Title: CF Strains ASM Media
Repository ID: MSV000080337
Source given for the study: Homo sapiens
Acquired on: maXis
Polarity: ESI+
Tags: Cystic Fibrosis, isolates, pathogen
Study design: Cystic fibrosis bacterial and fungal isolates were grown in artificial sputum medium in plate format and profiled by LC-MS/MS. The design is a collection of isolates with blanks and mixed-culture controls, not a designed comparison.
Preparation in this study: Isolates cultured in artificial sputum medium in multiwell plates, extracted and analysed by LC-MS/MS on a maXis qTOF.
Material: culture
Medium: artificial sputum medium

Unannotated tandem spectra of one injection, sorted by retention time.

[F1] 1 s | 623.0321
vs, over 50%: 540.0052 623.0319 | s, 20 to 50%: 477.9896 558.0156 | m, 5 to 20%: 393.9695 475.9926 455.9877 413.9767 415.9730 351.9615 457.9783 331.9545 541.0082 478.9911 290.9278 329.9559 269.9360 353.9566 333.9503 | w, up to 5%: 204.9717 352.9453 292.9230 125.9919 414.9717 394.9694 186.9598 265.9462

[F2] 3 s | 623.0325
vs, over 50%: 540.0076 623.0322 | s, 20 to 50%: 477.9900 393.9688 475.9938 558.0170 331.9561 | m, 5 to 20%: 415.9721 455.9892 541.0077 413.9768 457.9849 351.9583 274.9293 289.9415 353.9561 125.9903 559.0168 292.9187 329.9558 394.9657 333.9453 | w, up to 5%: 334.9352 246.9768 311.9519 204.9749 168.0011 391.9758 254.9214

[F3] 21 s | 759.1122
vs, over 50%: 622.0298 | s, 20 to 50%: 121.0643 138.0922 | m, 5 to 20%: 623.0291 136.0618 624.0544 159.0256 570.0798 | w, up to 5%: 144.0732 222.9148 644.0214 103.0526 122.0695 539.9996 186.0772 477.9842

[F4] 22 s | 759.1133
vs, over 50%: 622.0286 | s, 20 to 50%: 138.0914 121.0647 | m, 5 to 20%: 136.0625 623.0347 139.0955 186.0732 137.0601 624.0429 729.7526 | w, up to 5%: 540.9919 593.8062 174.0403 141.0163 450.9404

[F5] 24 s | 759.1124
vs, over 50%: 622.0283 | s, 20 to 50%: 121.0642 | m, 5 to 20%: 138.0916 623.0309 540.0037 | w, up to 5%: 159.0273 122.0677 624.0291 362.1194 94.8734 174.9973 496.0231 126.0590 93.0678 625.9437 139.0885 141.0178

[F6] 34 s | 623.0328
vs, over 50%: 623.0324 540.0067 | s, 20 to 50%: 477.9892 558.0170 393.9699 | m, 5 to 20%: 413.9745 475.9954 455.9867 415.9731 541.0076 351.9566 289.9455 291.9387 331.9524 353.9544 478.9805 267.9393 329.9587 411.9797 373.9655 349.9684 433.9738 | w, up to 5%: 333.9574 457.9831 188.0081 292.9203 333.0000 352.0260 416.9621 125.9928 228.9686 290.9257 391.9761 248.9812 266.9205 371.9652

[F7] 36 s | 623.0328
vs, over 50%: 540.0046 623.0339 | s, 20 to 50%: 477.9893 393.9698 558.0167 | m, 5 to 20%: 475.9950 541.0061 415.9728 331.9529 455.9899 413.9791 351.9582 125.9910 289.9459 457.9820 478.9877 309.9508 353.9535 354.9397 395.9728 352.9409 333.9467 602.0219 168.0064 433.9898 287.9492 414.9723 | w, up to 5%: 329.9551 247.9366 559.0222 371.9648 416.9775 373.9640 290.9231 355.0015 349.9652

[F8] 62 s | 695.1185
vs, over 50%: 622.0308 | s, 20 to 50%: 623.0332 | m, 5 to 20%: 622.1031 275.7947 299.0467 332.9938 505.9091 282.9848 458.8842 621.9110 477.9781 515.7934 470.8373 624.0304 622.1589 205.0473 558.9857 692.2653 554.8856 621.9457 412.8188 496.0231 519.8781 415.9143 540.0073 522.8965 547.8003 597.9500 364.9923 525.0442 527.3515 228.0849 438.7014 576.8920 619.6872 549.0618

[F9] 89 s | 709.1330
vs, over 50%: 622.0256 | m, 5 to 20%: 578.8225 333.9521 433.9347 88.1094 623.0239 543.0464 622.1391 347.0095 455.9804 494.8462 578.8847 520.0322 608.9908 496.9311 558.0508 619.8159 534.8828 558.9199 456.7533 438.0605 350.0042 482.9003 520.8122 451.8977 598.8982 624.0296 642.8101 621.8763 621.8367 623.9203 625.8682 457.0932 612.7394 627.1768

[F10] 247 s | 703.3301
vs, over 50%: 644.0120 | s, 20 to 50%: 345.1409 136.0780 645.0090 560.2575 | m, 5 to 20%: 315.1814 183.1122 189.0368 594.8624 401.2768 451.1754 612.9264 221.0077 503.2688 700.3662 167.0919 242.1481 372.1899 404.1889 468.2829 609.1589 619.1479 226.7839 223.1138 665.3664 414.2740 425.9960 426.1889 137.0769 512.9936 508.2412 532.2793 87.0954 457.1995 341.2128 182.0873

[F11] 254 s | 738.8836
vs, over 50%: 644.0093 253.1160 | s, 20 to 50%: 645.0134 121.0834 449.2406 120.0805 637.3131 136.0742 | m, 5 to 20%: 403.2702 528.2511 536.2700 135.8247 595.8179 115.0381 254.1162 541.8474 218.1299 718.2634 116.0378 197.1307 460.2478 497.2413 554.2864 511.2437 425.1800 714.3159 137.0763 242.1439 540.2429 645.9335 707.0294 155.0500 235.1004 534.1383 728.3594 212.0313

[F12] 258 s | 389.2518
vs, over 50%: 389.2516 | s, 20 to 50%: 149.0242 | m, 5 to 20%: 387.2261 185.7795 184.1304 322.1149 228.1180 129.0539 167.1407 273.9821 102.0983 328.9904 203.1305 211.0079 309.8996 167.0328 385.2642 297.9341 331.2260 157.0813 223.0485 166.9763 202.1175 308.9694 318.9085 371.2012 379.2681 189.1681 151.0709 360.9099 324.2340 296.9810 299.1190 371.8679 285.1793 | w, up to 5%: 278.9000

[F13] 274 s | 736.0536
vs, over 50%: 644.0084 | m, 5 to 20%: 185.1568 622.0617 115.0368 211.1494 300.1684 385.1713 224.1066 86.0947 228.1342 583.2643 588.0509 377.0163 425.2620 645.0090 622.0280 645.0649 658.9929 360.1626 506.8396 291.9258 241.1427 348.2029 553.7015 622.0427 326.1661 465.1952 646.0159 404.1849 584.8978 633.0049 495.8682 646.0851 226.9995 493.2821 386.0144

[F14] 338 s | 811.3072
vs, over 50%: 425.1353 | s, 20 to 50%: 426.1368 | m, 5 to 20%: 350.2349 427.1292 409.1620 234.2808 370.2673 552.8834 720.9724 184.9892 716.1182 431.1153 643.6873 363.1339 158.0345 343.2097 482.8654 487.2302 182.9536 723.9645 410.1759 427.2566 616.9291 809.5628 224.0977 115.0400 223.1019 278.1204 595.3669 641.0071 809.0256 354.9219 164.9558 672.9150 184.0725 489.8313

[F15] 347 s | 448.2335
vs, over 50%: 133.0649 | s, 20 to 50%: 151.0708 | m, 5 to 20%: 107.0857 297.1328 112.9917 446.2396 117.0270 134.0704 226.0390 99.0482 168.9728 105.0746 217.0361 101.0624 298.1397 235.1272 130.9690 197.0653 292.0819 325.1651 164.0022 359.2801 145.0460 387.1633 391.8514 445.2371 81.0308 154.0910 247.0651 303.1824 131.0032 299.9169 195.0168 308.2952 405.2164 128.9522

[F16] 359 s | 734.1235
vs, over 50%: 644.0092 | s, 20 to 50%: 645.0099 | m, 5 to 20%: 644.0920 694.9721 265.2576 641.0089 184.0727 413.2714 204.0893 367.0308 598.9178 614.0048 453.1833 561.7433 223.8984 592.5377 475.0219 151.0050 622.0248 670.0563 445.7871 616.0013 309.2106 614.9706 709.0026 716.9962 595.0129 318.1848 532.7244 635.8840 647.7335 344.2010 640.9669 732.6176 668.8219 532.2611

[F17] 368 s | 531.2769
vs, over 50%: 437.1931 438.1989 | m, 5 to 20%: 233.9643 123.1190 387.2141 289.1337 302.1829 235.0937 421.8539 89.0035 229.0074 347.7354 136.9296 318.8940 324.9787 124.1247 282.9010 331.8918 436.0862 438.2599 162.9550 250.3127 345.1676 179.9491 286.0458 147.8508 119.0897 303.0197 344.6840 377.0683 511.3153 135.0797 405.1724 442.9666 296.8711 354.9189

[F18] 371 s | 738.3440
vs, over 50%: 437.1940 | s, 20 to 50%: 438.1952 | m, 5 to 20%: 644.0134 439.1945 437.2761 194.2181 99.9882 419.2652 118.0399 176.0347 696.9800 426.3035 204.9618 242.1994 184.0725 202.1089 279.0226 496.0981 124.9743 | w, up to 5%: 220.0806 405.3084 700.3690 207.0703 436.2065 129.1012 247.0682 288.9579 357.1463 553.0745 314.2044 156.9118 223.0483 535.8529 233.7667 428.2141 414.2050

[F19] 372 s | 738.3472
vs, over 50%: 437.1940 | s, 20 to 50%: 438.1978 | m, 5 to 20%: 277.1355 324.1377 184.0703 130.0925 644.0129 155.0302 311.8939 717.9652 371.7644 606.9715 646.0093 131.8967 513.3405 176.0612 436.8881 115.0413 314.0214 325.1474 111.1232 424.6924 482.3851 392.2414 414.2336 642.5078 377.3002 320.8212 385.2494 374.7946 573.1978 327.1973 479.1902 604.9848 440.2767 710.3157

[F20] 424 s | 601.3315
vs, over 50%: 341.3060 | m, 5 to 20%: 342.3121 86.1074 240.1340 370.1022 397.2129 285.2762 124.1179 335.0717 86.0945 273.0414 155.0105 373.1410 150.9314 476.3000 181.0706 317.0116 558.9942 420.7600 492.3766 127.0360 286.3112 225.0178 261.0357 369.1888 122.1086 147.1144 233.0832 500.2505 138.1231 238.1543 268.2701 180.9075 421.2821 261.9748 324.9426

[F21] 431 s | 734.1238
vs, over 50%: 184.0743 | s, 20 to 50%: 344.1633 644.0137 591.5457 | m, 5 to 20%: 592.5287 177.1178 593.5609 203.0794 424.9543 343.2152 484.6621 646.8074 732.5129 214.1233 218.1503 200.1355 263.0347 317.0402 606.5598 398.2321 601.3132 185.0945 490.9975 686.9717 583.0288 341.1576 589.5410 253.0595 332.2070 352.8062 640.9564 645.0038 115.0335 401.2089 607.3336 607.4070

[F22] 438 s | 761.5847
vs, over 50%: 184.0728 | m, 5 to 20%: 528.3285 185.0791 101.0704 123.1190 133.9638 180.9130 267.2620 453.2168 287.1294 617.5510 463.1734 643.9996 229.1176 341.1208 681.2214 541.2086 614.8025 374.0942 400.2299 580.5547 582.1315 109.0998 332.1490 382.9350 336.2152 474.1614 700.3322 722.3015 147.9862 333.1895 344.1344 165.1600 571.0197 125.0121 219.0791

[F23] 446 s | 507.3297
vs, over 50%: 507.3301 | s, 20 to 50%: 136.0525 124.1147 | m, 5 to 20%: 95.0865 243.9290 222.9892 137.0531 238.9592 223.0515 301.1440 87.0398 373.1494 304.9817 505.3818 164.0609 194.9698 262.0944 337.8797 202.1062 207.0591 335.1084 336.8464 337.2515 411.2775 460.2267 271.1597 277.1797 287.9319 259.1292 318.0500 302.1382 385.9286 237.1956 278.1005 283.2558 323.8297

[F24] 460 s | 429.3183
vs, over 50%: 429.3168 | m, 5 to 20%: 410.2943 184.0845 182.0298 95.0878 189.0942 202.1118 109.0645 186.1021 339.2162 324.3736 373.2722 163.0820 294.9052 283.2557 350.2854 399.1691 409.1596 355.2113 133.1025 329.1887 364.3015 371.1590 144.0828 371.2203 295.0554 371.1858 297.1111 345.2417 | w, up to 5%: 181.8635 238.0565

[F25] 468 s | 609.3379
vs, over 50%: 609.3395 | w, up to 5%: 295.1437 313.2694 180.1383 263.1698 521.2424 558.7075 202.1030 239.2344 291.0565 113.9614 371.2235 604.7735 272.2438 295.2154 177.1255 315.1950 535.2590 134.9964 467.3701 109.0996 354.9635 506.4673 138.0553 212.1149 338.2957 208.1040 221.2260 558.5759 373.2101 412.8827 523.2639 536.6994 119.0050 174.8760 589.1977

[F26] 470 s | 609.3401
vs, over 50%: 609.3370 | m, 5 to 20%: 198.1466 428.9753 184.0857 323.3036 353.8111 186.0801 383.1176 105.0742 229.1005 247.2369 | w, up to 5%: 226.2182 354.3048 155.0127 360.9132 184.0700 467.3737 425.4050 367.2398 606.6916 205.0955 345.8067 468.3942 299.9994 341.1207 469.3799 172.9911 276.8154 417.8701 590.5933 605.9574 457.3137 606.1238 607.7643 175.0417 101.0604

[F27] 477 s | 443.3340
vs, over 50%: 443.3297 | s, 20 to 50%: 144.0874 | m, 5 to 20%: 141.0706 107.0518 398.8072 130.0832 137.0994 340.3076 182.9452 272.2340 256.0055 129.0627 285.1353 424.3191 283.2662 109.9276 313.1902 264.2674 424.4051 441.3737 164.9249 354.9786 184.0789 226.0597 253.1384 326.9524 341.2491 193.1584 441.3069 221.1167 261.1294 275.0224

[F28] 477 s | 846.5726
vs, over 50%: 184.0752 | s, 20 to 50%: 807.9910 | m, 5 to 20%: 185.1728 341.1353 87.0396 138.0507 201.0222 207.9951 235.0143 351.2544 204.0879 311.2654 185.0712 369.0132 783.5643 806.7587 178.1509 398.3865 792.5709 687.6121 657.2377 221.1729 249.9007 659.5789 726.5009 727.4924 844.5978 324.8423 843.4197 144.0636 404.9680 784.5603 235.1880 498.9043 647.5857 321.2445

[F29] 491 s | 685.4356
vs, over 50%: 685.4328 | m, 5 to 20%: 121.0873 575.5081 621.3657 552.3274 553.3273 571.0533 164.0073 101.0945 589.5798 143.1442 261.1297 389.2118 610.4043 683.8079 566.5352 683.3921 683.4389 547.4978 300.2958 346.3062 609.3856 556.7460 631.3104 297.2961 440.2599 442.2182 547.3909 589.3964 664.4663 392.9187 411.2330 | w, up to 5%: 369.3536 683.4960 202.2220 485.5642

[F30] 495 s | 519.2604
vs, over 50%: 519.2603 | m, 5 to 20%: 164.9456 184.1358 136.0635 433.3759 360.3513 271.1270 339.2623 291.2164 357.2862 307.1146 148.0855 179.1847 399.9440 373.3029 63.0942 363.2437 266.9958 363.1724 504.2295 399.2049 471.4803 371.1514 308.1140 461.5154 | w, up to 5%: 400.1388 406.3459

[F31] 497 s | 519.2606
vs, over 50%: 519.2580 | m, 5 to 20%: 117.0895 110.9389 363.1777 485.3235 223.1257 110.0946 387.1949 305.2039 327.9457 179.0571 158.0945 285.1727 307.1050 419.2291 517.3749 364.1743 322.3112 333.3241 393.2066 308.3758 331.0923 | w, up to 5%: 514.4401

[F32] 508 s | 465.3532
vs, over 50%: 368.3533 | s, 20 to 50%: 311.2961 465.3547 | m, 5 to 20%: 102.0896 368.3960 369.3517 312.2992 328.3240 128.1072 84.0777 285.0081 196.9901 323.2289 337.2514 239.0851 123.1125 231.2511 85.0630 408.2434 203.0710 368.2084 236.9506 98.9830 353.2326 111.1169 132.9856 219.9185 444.1559 183.0988 233.0653 196.8589 325.3266 314.2997 394.1609 229.9289 274.0939

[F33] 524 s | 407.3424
vs, over 50%: 407.3422 | s, 20 to 50%: 264.2659 | m, 5 to 20%: 172.9940 124.9996 195.0984 184.0769 265.2729 113.0530 138.1257 202.1006 157.0988 183.0853 349.1866 182.0859 243.9848 405.3247 266.1811 323.2576 223.9252 107.0869 129.9134 | w, up to 5%: 201.1324 185.0838 204.1176 360.1928 405.3648

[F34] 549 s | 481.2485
vs, over 50%: 481.2469 | m, 5 to 20%: 404.2250 425.1872 103.0405 397.1028 177.1602 363.3423 275.0756 108.0497 349.1792 403.7815 292.2622 101.0705 175.0920 426.1917 136.1053 257.1459 295.1238 424.4590 436.2817 454.3987 184.0765 326.3170 326.2919 394.2124 479.4615 144.9575 428.2064 238.1364 446.2867 309.1198 447.3708 315.0968 465.3197 105.0703 | w, up to 5%: 128.0824

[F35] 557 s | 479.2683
vs, over 50%: 479.2701 | m, 5 to 20%: 162.0707 100.0797 295.1135 476.3008 450.9432 436.9711 293.1702 388.3574 403.2024 476.3772 364.1687 184.0846 239.1466 264.2678 407.2159 346.8022 184.8838 315.1814 477.2600 321.9651 409.3768 151.1516 269.7964 233.1503 253.2147 462.2672 | w, up to 5%: 378.8153

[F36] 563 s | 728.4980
vs, over 50%: 685.4370 686.4432 | s, 20 to 50%: 184.0721 726.5123 591.5412 606.5573 175.1302 | m, 5 to 20%: 117.0891 186.1234 215.1460 245.1628 725.5159 247.1182 386.9950 207.2448 316.1841 562.9918 157.1036 249.1347 682.5760 186.9299 377.2573 125.1366 311.2199 670.6422 414.0350 692.4687 506.3559 667.0590 157.1260 389.2625 291.2127 244.1678 275.2269 308.2916 605.5661

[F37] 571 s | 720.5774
vs, over 50%: 184.0735 | s, 20 to 50%: 577.5102 | m, 5 to 20%: 185.0756 578.5223 123.1190 579.5280 137.0064 215.1658 98.9829 90.8698 580.5447 521.0568 95.0817 | w, up to 5%: 64.9855 166.8246 96.0854 659.4211 663.4494 288.1644 374.1173 72.0993 418.3336 633.1694 680.9827 117.0937 124.9991 175.1286 147.1218 239.2571 265.2541 601.5276 131.0352 247.2557 314.1973 57.0518 339.3067

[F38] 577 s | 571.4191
vs, over 50%: 571.4176 | m, 5 to 20%: 209.1409 487.2618 403.2065 133.0887 140.1609 98.0950 285.2975 507.2799 282.2763 295.2125 441.3159 569.4335 283.2022 347.1813 488.4815 569.5649 124.1070 135.1191 378.2893 93.0736 116.0143 239.1128 242.9922 381.2644 311.2974 459.2785 290.3588 97.0622 313.3102 568.8608 392.2020 425.3317 504.3410 459.2484 435.2110

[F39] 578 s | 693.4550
vs, over 50%: 693.4547 | s, 20 to 50%: 505.3486 691.5062 | m, 5 to 20%: 184.0753 551.4937 690.6346 211.0937 437.2201 203.1305 189.1134 691.4461 137.1042 227.1271 249.1252 79.0656 118.0983 505.4016 506.3532 369.2925 226.8347 | w, up to 5%: 338.9547 499.2780 87.0457 109.8715 473.4807 690.4203 602.2449 156.1013 394.1925 175.1393 408.7858 507.0141 620.0435 255.1923 268.1207 520.8575

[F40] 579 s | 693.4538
vs, over 50%: 693.4520 | s, 20 to 50%: 505.3491 437.2163 | m, 5 to 20%: 690.5080 691.5060 171.1038 551.4933 311.2959 449.2898 227.1330 322.2420 254.1359 691.4580 451.2512 483.3818 211.0972 189.1106 87.0824 95.0816 117.0909 239.2449 690.4462 691.5204 99.0799 437.2856 550.5019 657.3658 353.2582 238.1792 262.2487 505.4540 491.3280 690.6184 624.3820 655.2880 616.5784
